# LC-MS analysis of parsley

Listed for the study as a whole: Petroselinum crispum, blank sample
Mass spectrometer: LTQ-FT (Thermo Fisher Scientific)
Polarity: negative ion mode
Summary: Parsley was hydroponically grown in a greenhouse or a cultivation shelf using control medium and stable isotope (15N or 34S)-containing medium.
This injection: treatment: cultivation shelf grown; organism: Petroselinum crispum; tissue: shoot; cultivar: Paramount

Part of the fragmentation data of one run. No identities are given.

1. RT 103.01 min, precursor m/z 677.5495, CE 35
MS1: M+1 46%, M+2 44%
(318.9281; 35)
(324.1818; 8)
(382.1698; 9)
(472.4916; 11)
(476.6907; 14)
(503.7557; 16)
(539.6964; 14)
(545.7259; 23)
(555.5975; 10)
(573.2592; 9)
(577.5330; 10)
(588.5619; 12)
(593.1410; 14)
(598.0010; 8)
(599.3438; 8)
(603.2292; 17)
(605.7610; 10)
(609.2531; 27)
(613.0509; 100)
(615.5438; 78)
(620.0186; 27)
(623.3848; 21)
(631.4468; 24)
(633.5882; 54)
(641.5737; 34)
(649.4565; 11)
(658.8705; 32)
(659.8007; 25)

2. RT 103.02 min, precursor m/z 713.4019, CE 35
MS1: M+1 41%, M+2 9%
(269.1659; 3)
(283.0912; 4)
(297.1881; 6)
(313.0451; 4)
(325.0415; 4)
(327.2023; 5)
(329.3892; 3)
(353.1379; 5)
(357.2429; 5)
(401.2133; 10)
(459.3755; 25)
(460.3973; 6)
(470.9888; 4)
(609.4688; 43)
(619.5159; 7)
(637.4451; 39)
(638.4294; 6)
(653.4964; 14)
(654.8754; 3)
(663.3577; 11)
(668.6028; 6)
(669.5322; 13)
(680.5452; 12)
(681.4095; 100)
(683.3741; 4)
(694.6188; 3)
(695.5200; 28)
(698.2663; 5)

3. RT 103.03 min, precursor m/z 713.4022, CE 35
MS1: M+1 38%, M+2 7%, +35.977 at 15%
(283.2256; 3)
(285.1724; 4)
(297.1715; 6)
(313.0725; 7)
(325.2841; 5)
(327.1274; 9)
(329.2925; 3)
(341.1454; 6)
(353.1025; 3)
(357.0440; 10)
(401.1869; 7)
(459.2833; 11)
(460.4379; 6)
(471.3717; 5)
(609.4979; 54)
(619.6138; 7)
(637.4372; 41)
(638.5811; 11)
(653.5925; 9)
(654.7090; 4)
(657.5164; 4)
(663.2871; 13)
(668.4604; 4)
(669.5020; 13)
(681.3892; 100)
(685.4550; 5)
(694.8499; 7)
(695.6028; 16)

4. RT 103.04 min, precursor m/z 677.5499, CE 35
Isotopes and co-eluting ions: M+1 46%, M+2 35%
(249.0052; 5)
(357.4225; 10)
(406.7378; 5)
(441.2497; 4)
(469.7448; 15)
(479.4067; 5)
(493.2599; 8)
(573.3865; 28)
(578.1483; 9)
(582.8846; 21)
(589.2861; 4)
(593.0115; 60)
(594.1168; 8)
(595.5244; 7)
(603.8142; 32)
(605.5311; 11)
(613.2620; 53)
(614.4682; 9)
(615.9111; 61)
(617.7040; 27)
(623.3760; 21)
(631.0807; 8)
(631.7840; 7)
(633.6443; 25)
(641.2581; 20)
(641.9066; 5)
(659.1472; 22)
(659.7887; 100)

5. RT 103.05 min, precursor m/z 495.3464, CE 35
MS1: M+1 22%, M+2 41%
(141.1781; 2)
(181.9921; 11)
(182.9726; 2)
(185.1912; 3)
(200.8640; 2)
(216.9857; 5)
(226.9240; 1)
(247.0134; 5)
(275.3402; 2)
(293.3264; 2)
(313.2043; 1)
(369.3549; 4)
(405.4697; 2)
(416.3739; 1)
(431.0742; 100)
(433.3969; 10)
(435.1040; 2)
(435.7173; 2)
(446.5242; 5)
(449.0221; 2)
(451.6656; 8)
(457.0666; 2)
(457.7238; 4)
(476.4291; 44)
(477.4975; 60)
(478.4124; 4)
(479.3614; 12)
(480.5166; 4)

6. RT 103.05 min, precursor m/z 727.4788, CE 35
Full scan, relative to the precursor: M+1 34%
(267.2524; 5)
(285.3249; 7)
(313.3815; 9)
(341.2115; 4)
(374.0251; 4)
(383.2229; 3)
(387.4343; 6)
(388.4645; 4)
(413.3024; 6)
(417.1704; 5)
(431.1439; 9)
(447.3259; 3)
(482.5021; 3)
(545.1178; 3)
(563.1625; 6)
(581.4760; 100)
(582.5459; 3)
(641.7960; 4)
(650.9727; 5)
(662.9788; 5)
(667.7531; 4)
(673.3798; 7)
(681.5148; 7)
(683.4196; 39)
(690.6000; 5)
(708.8681; 9)
(709.5522; 12)
(712.7998; 5)

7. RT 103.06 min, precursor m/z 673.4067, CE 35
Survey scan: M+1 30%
(226.1268; 9)
(241.1691; 9)
(242.1640; 12)
(245.1268; 7)
(259.2069; 14)
(269.1574; 19)
(279.2198; 8)
(285.1018; 100)
(287.1814; 50)
(293.1696; 9)
(301.1910; 100)
(307.1313; 8)
(311.0514; 10)
(317.2885; 21)
(319.0955; 10)
(329.2044; 59)
(343.1149; 9)
(361.2122; 76)
(569.3397; 7)
(589.3378; 9)
(613.5636; 63)
(627.2799; 8)
(628.8261; 14)
(629.6956; 10)
(637.2469; 7)
(641.6628; 7)
(655.6191; 65)
(657.4874; 10)

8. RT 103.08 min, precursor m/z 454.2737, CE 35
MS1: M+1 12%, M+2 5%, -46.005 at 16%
(297.2816; 1)
(407.5010; 11)
(408.3473; 100)
(409.4907; 3)
(410.4762; 3)
(435.3935; 2)
(436.1424; 4)

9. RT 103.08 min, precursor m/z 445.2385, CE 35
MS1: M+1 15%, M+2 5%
(136.0576; 3)
(183.0110; 4)
(212.9342; 4)
(289.0106; 9)
(290.2587; 4)
(297.1122; 7)
(307.2088; 4)
(321.3149; 3)
(332.1856; 3)
(351.4181; 13)
(357.1308; 10)
(373.2063; 4)
(381.0139; 100)
(387.3023; 6)
(388.9107; 4)
(399.7779; 3)
(401.2737; 16)
(403.0980; 3)
(407.4245; 15)
(408.4106; 23)
(409.4586; 23)
(413.4958; 3)
(426.4930; 10)
(427.4761; 14)
(428.4198; 3)
(435.1597; 3)
(439.2305; 6)
(441.1540; 4)

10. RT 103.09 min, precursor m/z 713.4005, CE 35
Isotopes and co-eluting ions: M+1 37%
(269.1156; 6)
(281.1759; 4)
(296.9607; 11)
(313.2667; 6)
(325.2087; 10)
(327.2517; 9)
(357.2192; 7)
(387.1259; 4)
(388.3582; 7)
(401.3165; 10)
(459.3038; 20)
(460.3465; 8)
(471.3715; 8)
(609.5284; 54)
(623.5610; 5)
(625.6655; 5)
(637.5060; 41)
(638.5250; 16)
(651.4914; 6)
(653.4418; 25)
(657.5661; 7)
(663.4141; 13)
(668.5643; 6)
(669.4968; 14)
(681.3192; 100)
(694.8326; 7)
(695.4722; 23)
(697.7534; 6)

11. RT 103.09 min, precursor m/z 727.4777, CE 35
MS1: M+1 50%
(267.2147; 9)
(280.2323; 4)
(313.3211; 15)
(413.3217; 7)
(431.4105; 10)
(434.4150; 5)
(452.9573; 5)
(471.3554; 4)
(523.7936; 5)
(563.6437; 10)
(577.8395; 6)
(579.6583; 8)
(581.5369; 100)
(597.0493; 5)
(607.4648; 4)
(623.5053; 5)
(641.7277; 13)
(651.5120; 8)
(653.5469; 9)
(669.4254; 9)
(673.7949; 5)
(680.4753; 6)
(682.1707; 5)
(683.4778; 33)
(690.2070; 6)
(695.4758; 10)
(708.4711; 9)
(709.5751; 31)

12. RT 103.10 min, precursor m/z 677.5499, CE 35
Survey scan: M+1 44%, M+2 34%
(272.3276; 18)
(280.0081; 20)
(323.1274; 8)
(330.7950; 12)
(367.4271; 24)
(369.2538; 24)
(384.6566; 10)
(463.6530; 33)
(482.3052; 9)
(493.1208; 17)
(529.5916; 13)
(573.3417; 13)
(591.4340; 14)
(593.1503; 35)
(595.4203; 14)
(599.5070; 9)
(603.8683; 10)
(612.8024; 31)
(613.4304; 70)
(615.5794; 9)
(623.5652; 25)
(631.4493; 58)
(634.0862; 19)
(641.4360; 22)
(647.7798; 13)
(659.1878; 100)
(659.8640; 59)
(660.4793; 9)

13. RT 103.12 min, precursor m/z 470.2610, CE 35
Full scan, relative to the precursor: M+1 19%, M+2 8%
(389.4441; 35)
(426.4742; 5)
(433.5232; 7)
(434.4962; 3)
(451.4950; 100)
(452.4634; 25)
(453.4277; 1)

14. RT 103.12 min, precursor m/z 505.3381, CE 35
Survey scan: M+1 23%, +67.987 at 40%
(160.9941; 1)
(205.9781; 2)
(255.1903; 2)
(331.2325; 2)
(359.2987; 1)
(413.2849; 2)
(417.4988; 2)
(425.4783; 3)
(431.3206; 7)
(445.5000; 1)
(459.4340; 100)
(460.8839; 2)
(461.5609; 7)
(467.5594; 1)
(469.8767; 4)
(471.3211; 4)
(474.4477; 1)
(486.8284; 3)
(487.4993; 6)
(489.4549; 1)

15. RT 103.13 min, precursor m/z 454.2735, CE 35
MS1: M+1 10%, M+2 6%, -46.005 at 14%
(407.4936; 31)
(408.3669; 100)
(410.4667; 1)
(435.3914; 3)
(436.2934; 3)

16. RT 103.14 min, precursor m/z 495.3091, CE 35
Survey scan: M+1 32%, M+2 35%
(182.0406; 16)
(183.0330; 2)
(185.1849; 7)
(282.8354; 3)
(297.1844; 2)
(323.2765; 3)
(354.8370; 5)
(374.1375; 4)
(389.7030; 3)
(397.4206; 3)
(407.6561; 5)
(411.3839; 2)
(415.8377; 4)
(423.4839; 2)
(427.2512; 2)
(431.0816; 100)
(432.5138; 5)
(433.5195; 16)
(448.7457; 6)
(450.2881; 12)
(451.7895; 5)
(459.1820; 2)
(463.1548; 3)
(473.3961; 3)
(477.3922; 57)
(478.5176; 12)
(479.3827; 6)
(480.3192; 7)

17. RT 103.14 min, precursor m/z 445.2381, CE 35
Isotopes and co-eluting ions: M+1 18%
(144.9527; 4)
(151.8513; 4)
(161.9888; 3)
(195.0695; 3)
(221.0770; 3)
(227.1933; 3)
(237.1829; 4)
(256.1639; 4)
(259.7171; 11)
(358.3638; 7)
(372.1778; 4)
(381.0002; 100)
(387.4245; 6)
(388.3993; 8)
(391.2693; 4)
(399.0874; 8)
(400.3538; 10)
(401.3920; 13)
(407.3741; 24)
(408.4529; 5)
(409.4570; 11)
(413.3423; 4)
(426.9654; 21)
(427.6942; 5)
(428.7493; 4)
(429.7420; 6)
(437.0689; 3)
(439.3795; 8)

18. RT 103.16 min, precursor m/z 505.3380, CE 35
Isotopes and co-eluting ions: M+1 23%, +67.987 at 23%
(205.0951; 2)
(255.1524; 5)
(319.2239; 1)
(322.1361; 3)
(325.2641; 6)
(345.1714; 3)
(354.3681; 2)
(389.3536; 3)
(390.6975; 1)
(391.2990; 2)
(425.3522; 2)
(432.2157; 2)
(443.7294; 2)
(445.3994; 2)
(448.2696; 3)
(453.3997; 2)
(459.4524; 100)
(460.5068; 3)
(461.5258; 13)
(463.5025; 2)
(469.2940; 4)
(471.4904; 3)
(486.4922; 8)
(487.4204; 8)
(488.4141; 4)

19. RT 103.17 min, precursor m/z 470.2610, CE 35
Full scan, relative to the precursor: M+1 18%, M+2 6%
(426.3477; 8)
(434.5075; 2)
(451.4900; 100)
(452.4615; 30)
(453.1491; 2)

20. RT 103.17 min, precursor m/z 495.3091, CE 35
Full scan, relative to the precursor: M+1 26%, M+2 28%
(181.9981; 37)
(182.9734; 5)
(183.9688; 11)
(240.1870; 5)
(242.2106; 3)
(259.1946; 2)
(314.2788; 3)
(344.7359; 2)
(355.4134; 4)
(369.6894; 3)
(382.3001; 3)
(393.3968; 3)
(421.4040; 5)
(425.4943; 2)
(431.0297; 100)
(431.6920; 2)
(433.4644; 21)
(434.4220; 5)
(437.4153; 3)
(449.7019; 9)
(450.6534; 6)
(451.3705; 23)
(457.4839; 2)
(476.3880; 37)
(477.4958; 50)
(478.5325; 22)
(479.5175; 11)
(480.3263; 14)

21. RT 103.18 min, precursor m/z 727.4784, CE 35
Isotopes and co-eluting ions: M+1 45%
(251.0898; 2)
(267.2635; 5)
(280.0433; 2)
(285.3248; 7)
(313.3189; 9)
(345.3967; 2)
(351.1295; 2)
(371.3096; 1)
(413.3253; 8)
(431.2239; 12)
(459.4292; 1)
(461.4790; 1)
(466.0312; 1)
(467.2822; 1)
(469.5441; 1)
(501.4321; 2)
(563.3276; 2)
(581.6403; 100)
(622.2629; 1)
(624.9101; 1)
(641.4754; 4)
(642.8509; 4)
(665.5974; 2)
(680.8643; 3)
(683.0309; 2)
(683.8027; 7)
(691.6174; 2)
(709.5546; 26)

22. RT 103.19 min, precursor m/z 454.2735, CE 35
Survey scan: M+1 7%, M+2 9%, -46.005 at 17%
(408.2823; 100)
(435.4042; 2)
(436.2007; 4)

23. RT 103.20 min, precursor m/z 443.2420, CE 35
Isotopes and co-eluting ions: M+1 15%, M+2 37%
(221.2632; 3)
(243.2062; 10)
(251.1888; 4)
(256.3024; 6)
(273.2133; 3)
(285.0365; 3)
(303.0964; 7)
(327.1276; 4)
(333.3582; 6)
(337.2869; 14)
(341.2330; 3)
(343.6512; 4)
(353.3214; 22)
(354.3836; 3)
(375.0318; 6)
(382.2184; 4)
(387.2467; 16)
(389.4294; 3)
(393.1605; 5)
(399.1683; 44)
(406.3311; 10)
(407.3020; 100)
(407.9027; 4)
(424.5074; 16)
(425.4709; 14)
(427.8546; 13)
(435.3061; 4)
(436.0935; 6)

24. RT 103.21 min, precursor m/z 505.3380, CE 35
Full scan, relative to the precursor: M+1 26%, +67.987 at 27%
(149.1419; 1)
(175.0961; 1)
(249.0625; 1)
(251.2105; 1)
(261.9845; 2)
(266.8715; 1)
(323.2426; 1)
(337.3718; 3)
(371.4324; 2)
(391.4480; 3)
(413.3186; 1)
(419.4770; 1)
(443.1025; 1)
(445.6625; 2)
(448.2429; 1)
(459.4768; 100)
(461.4946; 24)
(462.4980; 9)
(465.3050; 3)
(487.0751; 9)
(489.4535; 1)
(490.6553; 5)

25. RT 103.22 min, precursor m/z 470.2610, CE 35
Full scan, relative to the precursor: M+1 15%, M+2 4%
(387.3360; 1)
(405.6632; 2)
(425.7618; 4)
(426.3839; 11)
(433.4538; 6)
(442.5344; 2)
(451.4656; 100)
(452.4734; 36)
(453.4173; 4)

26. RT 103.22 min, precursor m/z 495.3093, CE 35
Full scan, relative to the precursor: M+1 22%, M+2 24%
(182.0911; 75)
(183.0368; 9)
(185.0438; 3)
(257.1536; 2)
(309.7740; 2)
(311.3769; 6)
(335.1602; 1)
(339.4124; 2)
(341.7352; 2)
(349.2240; 2)
(376.2256; 5)
(405.4262; 2)
(418.3628; 1)
(419.4916; 5)
(421.7339; 5)
(427.2312; 1)
(431.1578; 100)
(433.5008; 21)
(437.5023; 2)
(441.8432; 2)
(449.5123; 8)
(451.5508; 10)
(459.5202; 15)
(467.5486; 2)
(475.4317; 5)
(477.4980; 47)
(478.3897; 13)
(479.3745; 16)

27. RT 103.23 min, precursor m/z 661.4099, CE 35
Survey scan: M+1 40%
(405.4221; 6)
(407.2480; 6)
(421.2618; 5)
(433.2316; 21)
(435.8503; 6)
(445.4028; 9)
(453.4436; 6)
(512.4116; 6)
(539.3185; 27)
(541.6513; 5)
(547.9571; 8)
(555.4396; 10)
(557.5612; 25)
(579.7461; 6)
(583.1976; 13)
(585.3486; 13)
(597.4462; 100)
(601.2324; 32)
(602.4462; 12)
(607.3984; 10)
(615.3251; 91)
(617.3358; 7)
(625.3574; 14)
(629.6301; 36)
(642.4344; 17)
(643.6343; 31)
(645.5667; 51)
(646.7111; 13)

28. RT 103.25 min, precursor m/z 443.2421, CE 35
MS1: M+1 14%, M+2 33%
(159.0777; 12)
(227.2228; 4)
(235.1519; 4)
(261.9578; 4)
(277.2473; 5)
(281.2816; 3)
(293.0267; 14)
(299.2441; 7)
(331.3675; 6)
(333.2880; 5)
(345.2705; 7)
(349.1726; 5)
(351.3164; 7)
(353.4142; 38)
(357.0100; 4)
(371.4244; 56)
(373.6616; 6)
(380.4437; 5)
(389.3304; 14)
(396.4469; 3)
(397.4110; 5)
(398.4026; 8)
(399.3973; 57)
(404.0372; 5)
(405.4676; 6)
(407.4398; 100)
(424.5214; 6)
(425.4736; 38)

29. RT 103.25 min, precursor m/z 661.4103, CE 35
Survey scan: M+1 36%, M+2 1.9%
(199.0789; 3)
(249.1838; 3)
(261.2230; 3)
(306.7762; 3)
(330.1030; 3)
(348.0848; 4)
(394.2870; 4)
(429.3627; 3)
(433.4332; 39)
(511.2874; 4)
(539.5212; 17)
(541.1621; 2)
(557.0875; 17)
(557.6878; 2)
(567.5837; 2)
(577.3699; 9)
(579.3309; 4)
(597.2902; 48)
(601.2021; 7)
(615.2610; 100)
(617.4363; 10)
(625.4454; 25)
(626.2840; 13)
(629.3458; 7)
(642.6746; 7)
(643.5413; 16)
(645.4349; 7)
(646.3842; 7)

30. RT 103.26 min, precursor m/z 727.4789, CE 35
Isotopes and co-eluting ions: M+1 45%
(267.2194; 6)
(285.2424; 5)
(286.3146; 2)
(313.3484; 6)
(413.3547; 13)
(414.3555; 1)
(431.3940; 10)
(432.4030; 3)
(443.3716; 2)
(459.5537; 1)
(473.3738; 1)
(475.5013; 1)
(563.4370; 2)
(581.5208; 100)
(582.4583; 31)
(635.8574; 2)
(641.2274; 2)
(642.1415; 1)
(654.8492; 2)
(665.6754; 2)
(673.6511; 1)
(682.9940; 5)
(683.7342; 3)
(684.7007; 5)
(695.3370; 2)
(709.6235; 15)
(710.6920; 8)
(713.5295; 1)

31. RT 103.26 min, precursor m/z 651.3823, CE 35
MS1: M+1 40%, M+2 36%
(215.0518; 4)
(266.9498; 2)
(296.1414; 3)
(321.3968; 2)
(357.1597; 3)
(387.3344; 2)
(407.2775; 8)
(452.2442; 2)
(481.7939; 2)
(565.3334; 2)
(566.0228; 2)
(567.1371; 3)
(567.8095; 3)
(569.4093; 2)
(577.4825; 2)
(579.3799; 6)
(588.7499; 3)
(589.8428; 3)
(592.2399; 5)
(595.4934; 10)
(597.3004; 100)
(604.7969; 4)
(605.5441; 4)
(607.2294; 13)
(613.4698; 2)
(614.8093; 4)
(621.7134; 5)
(633.7802; 20)

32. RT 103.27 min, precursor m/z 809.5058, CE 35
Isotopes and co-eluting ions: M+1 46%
(266.9956; 9)
(275.2899; 17)
(295.1411; 14)
(356.4261; 35)
(371.3019; 22)
(487.5280; 28)
(502.4293; 26)
(509.2756; 18)
(510.9095; 24)
(560.1736; 34)
(598.7245; 16)
(604.7050; 11)
(625.1743; 19)
(637.2966; 16)
(664.9504; 11)
(725.1955; 27)
(730.7162; 19)
(737.5475; 12)
(745.1569; 15)
(753.5735; 15)
(762.3494; 28)
(763.2151; 66)
(765.7012; 50)
(773.0753; 87)
(773.8009; 13)
(780.7078; 26)
(790.8705; 31)
(791.9339; 100)

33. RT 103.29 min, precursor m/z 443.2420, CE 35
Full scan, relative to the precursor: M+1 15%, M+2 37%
(192.0849; 8)
(218.1299; 6)
(242.7808; 9)
(244.8918; 18)
(299.3425; 6)
(301.3049; 14)
(305.6906; 9)
(337.3674; 17)
(341.2793; 6)
(348.2410; 10)
(349.3388; 9)
(353.2537; 40)
(359.3693; 11)
(368.2027; 14)
(371.3646; 75)
(378.7375; 11)
(383.4362; 10)
(384.3874; 6)
(387.3700; 34)
(398.2558; 41)
(399.3678; 100)
(407.4626; 88)
(416.6540; 21)
(424.2359; 14)
(425.3604; 71)
(426.3332; 14)
(428.2318; 33)
(437.4655; 6)

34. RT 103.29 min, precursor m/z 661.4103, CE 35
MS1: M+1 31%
(272.3245; 8)
(280.7855; 6)
(311.2054; 10)
(393.3049; 13)
(426.3502; 10)
(433.2377; 28)
(437.4318; 15)
(513.4161; 14)
(539.4684; 32)
(557.5020; 37)
(561.4438; 7)
(579.4549; 14)
(585.3111; 14)
(587.5793; 8)
(593.2300; 8)
(597.2063; 46)
(599.5139; 11)
(601.3224; 15)
(615.3442; 100)
(616.2816; 15)
(617.5504; 23)
(626.4220; 12)
(629.2991; 23)
(631.4400; 7)
(642.4521; 6)
(643.3397; 37)
(644.2702; 7)
(645.2389; 18)

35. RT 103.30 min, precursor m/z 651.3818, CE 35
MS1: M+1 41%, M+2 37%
(357.2917; 2)
(384.2786; 4)
(387.4235; 12)
(389.4037; 5)
(396.3015; 7)
(409.5005; 5)
(417.8908; 6)
(433.0897; 2)
(441.4720; 4)
(453.1921; 4)
(459.6534; 4)
(498.8217; 2)
(503.1974; 4)
(505.7540; 3)
(523.4512; 3)
(534.2000; 3)
(579.3310; 4)
(589.6443; 5)
(591.7447; 13)
(592.7654; 3)
(597.3228; 100)
(605.3191; 6)
(607.4574; 16)
(608.5444; 2)
(614.3598; 2)
(615.5073; 3)
(633.0695; 10)
(633.9595; 14)

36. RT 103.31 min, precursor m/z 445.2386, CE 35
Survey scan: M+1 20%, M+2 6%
(176.9268; 2)
(192.9024; 2)
(243.1490; 7)
(303.1122; 5)
(309.1470; 5)
(313.2229; 3)
(353.0712; 7)
(365.4198; 7)
(381.1035; 100)
(382.4131; 2)
(385.2127; 2)
(387.1657; 10)
(389.2585; 12)
(390.4568; 7)
(400.4171; 6)
(401.3197; 27)
(403.2753; 2)
(406.8419; 12)
(409.0432; 14)
(413.1351; 10)
(415.9251; 17)
(426.5158; 10)
(427.4172; 23)
(428.4133; 2)
(429.3758; 7)
(430.4363; 9)
(439.3622; 3)
(441.3082; 3)

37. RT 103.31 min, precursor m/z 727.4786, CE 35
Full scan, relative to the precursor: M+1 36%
(266.8697; 1)
(285.2875; 7)
(295.0113; 3)
(313.3289; 9)
(337.1800; 1)
(413.2179; 9)
(414.4249; 4)
(420.3703; 2)
(431.4371; 22)
(432.4268; 4)
(461.3772; 1)
(472.2018; 2)
(502.4750; 1)
(524.7643; 1)
(581.5383; 100)
(582.5744; 30)
(641.7542; 2)
(642.7437; 5)
(644.0040; 1)
(656.5237; 1)
(665.4979; 5)
(681.4886; 2)
(683.5713; 4)
(684.6221; 7)
(685.3162; 1)
(709.5482; 15)
(710.5208; 6)
(712.1696; 4)

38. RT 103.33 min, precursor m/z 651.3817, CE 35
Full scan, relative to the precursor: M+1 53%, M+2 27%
(216.8035; 2)
(339.1575; 6)
(367.0718; 2)
(387.4059; 12)
(398.3765; 2)
(413.0992; 2)
(453.4899; 4)
(456.5435; 2)
(469.2784; 5)
(495.3883; 3)
(563.3494; 2)
(591.6623; 7)
(592.9550; 5)
(593.8406; 5)
(595.6144; 17)
(597.4406; 100)
(599.1316; 3)
(603.5673; 4)
(605.9081; 8)
(607.3809; 22)
(615.1613; 7)
(615.8454; 3)
(619.6469; 2)
(620.4229; 2)
(624.7109; 2)
(632.3906; 6)
(633.6003; 11)
(634.7398; 4)

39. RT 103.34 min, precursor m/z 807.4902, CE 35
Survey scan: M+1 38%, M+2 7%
(231.2434; 2)
(249.2508; 29)
(275.2444; 21)
(293.2537; 67)
(424.9845; 3)
(461.4675; 2)
(474.3243; 3)
(485.1365; 16)
(511.1043; 7)
(529.1648; 14)
(554.5049; 9)
(614.2827; 3)
(639.3404; 3)
(646.0798; 4)
(660.6419; 2)
(703.1672; 2)
(714.7438; 3)
(715.6424; 4)
(732.9794; 3)
(733.5828; 3)
(744.5164; 4)
(759.7646; 11)
(760.5005; 100)
(761.4581; 53)
(763.5626; 3)
(779.1826; 7)
(788.6203; 6)
(789.8214; 10)

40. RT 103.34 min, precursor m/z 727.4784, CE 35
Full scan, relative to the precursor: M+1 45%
(265.1895; 1)
(267.2524; 3)
(340.2973; 3)
(369.4061; 1)
(394.4062; 2)
(413.3256; 9)
(414.2717; 2)
(431.3616; 24)
(432.4139; 6)
(453.4527; 3)
(563.6293; 3)
(564.5518; 4)
(581.5479; 100)
(582.5095; 25)
(624.2201; 2)
(641.6906; 2)
(656.6635; 2)
(667.1268; 1)
(667.8544; 1)
(670.7177; 2)
(673.9623; 2)
(682.4035; 1)
(683.4863; 16)
(684.3315; 20)
(691.9217; 1)
(709.6268; 32)
(710.6064; 6)
(711.6758; 3)

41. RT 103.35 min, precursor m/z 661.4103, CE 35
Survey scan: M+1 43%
(255.1955; 6)
(288.2150; 20)
(343.2280; 21)
(407.8956; 6)
(433.8085; 13)
(450.3952; 7)
(530.7416; 7)
(531.7056; 7)
(542.2754; 15)
(557.9588; 36)
(558.6110; 6)
(561.1106; 15)
(574.6293; 13)
(580.2060; 36)
(581.0622; 20)
(592.6612; 4)
(598.3547; 59)
(600.4566; 23)
(602.3814; 11)
(616.2359; 100)
(617.6891; 16)
(618.4899; 8)
(626.4020; 89)
(633.6000; 6)
(643.5807; 39)
(644.2905; 17)
(645.7316; 45)
(653.0532; 18)

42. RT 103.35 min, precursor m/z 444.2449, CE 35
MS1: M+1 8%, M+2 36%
(175.0088; 9)
(191.0445; 8)
(214.9194; 4)
(284.1331; 5)
(305.7452; 10)
(354.0833; 30)
(358.4227; 6)
(371.2336; 32)
(372.4310; 4)
(379.0744; 6)
(383.4410; 7)
(386.1840; 6)
(387.4270; 37)
(388.3747; 7)
(389.4251; 12)
(399.3575; 58)
(400.2232; 22)
(401.4514; 15)
(402.4013; 11)
(403.7374; 4)
(408.3022; 100)
(417.3917; 6)
(425.3975; 76)
(426.4564; 26)
(430.1858; 7)
(436.2434; 5)
(438.3654; 39)
(441.1687; 6)

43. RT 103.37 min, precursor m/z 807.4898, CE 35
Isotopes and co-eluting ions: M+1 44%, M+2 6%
(235.2091; 3)
(249.2814; 42)
(253.0365; 8)
(275.2191; 36)
(293.2830; 93)
(475.3696; 2)
(485.0817; 11)
(493.2551; 3)
(511.1518; 13)
(528.7533; 7)
(529.4515; 16)
(621.5482; 2)
(640.4829; 2)
(703.3456; 2)
(733.5148; 3)
(745.5490; 2)
(747.1046; 3)
(747.8900; 4)
(748.5417; 2)
(758.3781; 2)
(760.5331; 100)
(761.3605; 46)
(762.2062; 3)
(763.0019; 2)
(771.7643; 3)
(778.1569; 2)
(779.4418; 2)
(789.3593; 11)

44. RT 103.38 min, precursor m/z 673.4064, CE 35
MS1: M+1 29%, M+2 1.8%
(214.2011; 2)
(231.1212; 2)
(241.9194; 3)
(243.1429; 7)
(247.1429; 7)
(257.1115; 12)
(268.9523; 5)
(270.1758; 7)
(285.1013; 10)
(289.0007; 8)
(301.1748; 5)
(307.1670; 23)
(311.2024; 5)
(317.1053; 2)
(319.2364; 2)
(343.1948; 6)
(361.2566; 6)
(581.3783; 3)
(597.4227; 16)
(611.7326; 2)
(613.4710; 100)
(614.4637; 3)
(623.4329; 32)
(627.2525; 3)
(628.8878; 2)
(629.6309; 3)
(641.4714; 5)
(655.4796; 43)

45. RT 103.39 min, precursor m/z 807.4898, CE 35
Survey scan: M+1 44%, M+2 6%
(249.2291; 31)
(250.2948; 2)
(253.0835; 8)
(275.2814; 34)
(276.3368; 4)
(293.3398; 100)
(294.3108; 14)
(434.4224; 2)
(481.6840; 2)
(485.2300; 10)
(486.2661; 3)
(511.2175; 11)
(512.3093; 3)
(525.7586; 2)
(529.2993; 8)
(530.4950; 2)
(555.1728; 3)
(709.6671; 3)
(743.0497; 3)
(750.7131; 1)
(760.7220; 25)
(761.3479; 32)
(762.1885; 26)
(762.8923; 6)
(771.6359; 8)
(775.7114; 2)
(779.5060; 2)
(790.3210; 11)

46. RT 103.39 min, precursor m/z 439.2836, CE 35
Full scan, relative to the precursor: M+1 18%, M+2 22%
(158.9266; 21)
(185.1212; 5)
(238.1143; 4)
(239.2591; 9)
(246.0014; 22)
(249.8710; 11)
(293.0738; 18)
(298.0486; 6)
(315.3825; 4)
(335.6593; 9)
(345.1995; 3)
(351.4257; 6)
(352.3007; 4)
(353.2778; 19)
(365.2305; 13)
(367.2948; 31)
(377.2785; 37)
(379.1818; 6)
(383.3890; 5)
(393.7038; 25)
(394.3165; 17)
(395.3416; 100)
(420.3459; 98)
(423.2161; 5)
(432.9531; 13)

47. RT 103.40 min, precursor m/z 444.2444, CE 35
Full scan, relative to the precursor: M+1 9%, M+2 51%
(137.1182; 10)
(152.1649; 9)
(156.9653; 8)
(171.2145; 23)
(249.0250; 9)
(255.2293; 26)
(294.0526; 14)
(343.0513; 9)
(355.4218; 8)
(361.3394; 15)
(363.6711; 7)
(367.0517; 7)
(382.1762; 16)
(384.2678; 13)
(387.4634; 27)
(398.7820; 14)
(399.4437; 100)
(400.3901; 36)
(401.4827; 15)
(406.3934; 7)
(407.4619; 32)
(408.4261; 61)
(413.9832; 21)
(425.3575; 62)
(426.3171; 17)
(429.0765; 80)
(429.8946; 23)
(442.4800; 18)

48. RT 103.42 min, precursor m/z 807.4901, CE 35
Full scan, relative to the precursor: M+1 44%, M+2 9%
(231.1583; 2)
(235.2173; 5)
(249.2778; 50)
(253.1433; 13)
(265.2599; 2)
(275.2633; 29)
(293.2260; 100)
(474.4074; 2)
(485.1508; 9)
(511.1438; 15)
(513.2618; 7)
(517.7814; 3)
(528.7164; 5)
(529.3591; 11)
(635.5904; 3)
(681.3393; 2)
(701.6722; 2)
(714.7218; 3)
(723.4870; 3)
(744.6208; 3)
(760.4542; 98)
(761.2803; 57)
(762.2926; 3)
(763.3370; 4)
(778.2993; 4)
(779.3545; 4)
(788.8057; 6)
(789.7349; 5)

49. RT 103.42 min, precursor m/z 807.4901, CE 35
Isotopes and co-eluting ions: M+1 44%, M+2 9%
(235.0880; 5)
(247.1902; 3)
(249.1929; 44)
(250.1426; 21)
(253.1682; 8)
(254.0595; 3)
(275.2434; 23)
(276.2991; 20)
(293.3049; 100)
(454.2755; 3)
(485.0818; 10)
(486.2322; 5)
(511.2565; 17)
(512.1201; 7)
(513.3154; 2)
(529.4153; 22)
(530.3084; 4)
(594.6284; 3)
(605.7590; 2)
(664.2598; 3)
(707.3618; 4)
(745.6427; 3)
(746.6634; 2)
(761.1810; 36)
(762.0994; 50)
(772.5963; 4)
(776.4449; 5)
(789.5823; 13)

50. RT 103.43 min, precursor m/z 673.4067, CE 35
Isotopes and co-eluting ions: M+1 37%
(214.1353; 3)
(227.2565; 2)
(243.2020; 2)
(246.9705; 8)
(257.0358; 13)
(267.0499; 2)
(269.1475; 5)
(270.2466; 6)
(285.2542; 13)
(289.1917; 5)
(301.2028; 8)
(307.0815; 22)
(308.9889; 2)
(311.2341; 8)
(319.1786; 3)
(329.0503; 2)
(343.1656; 8)
(361.1883; 5)
(597.4929; 18)
(611.6268; 3)
(613.5116; 100)
(614.3958; 4)
(623.5996; 26)
(624.4642; 2)
(629.0425; 2)
(641.4997; 7)
(643.4741; 2)
(655.4967; 58)

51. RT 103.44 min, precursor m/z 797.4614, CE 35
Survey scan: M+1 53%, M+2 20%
(272.8216; 7)
(277.1866; 4)
(378.9946; 3)
(386.4008; 3)
(466.2169; 6)
(467.3726; 13)
(535.3374; 3)
(568.6073; 6)
(612.2711; 4)
(618.2437; 4)
(646.1078; 3)
(649.5730; 6)
(651.2701; 5)
(725.4930; 5)
(728.7053; 4)
(733.1971; 4)
(735.4705; 4)
(737.8509; 3)
(750.6337; 94)
(751.6054; 100)
(752.8550; 8)
(753.5326; 3)
(760.5695; 9)
(761.5997; 14)
(765.2006; 5)
(769.2518; 5)
(778.5601; 7)
(779.4688; 4)
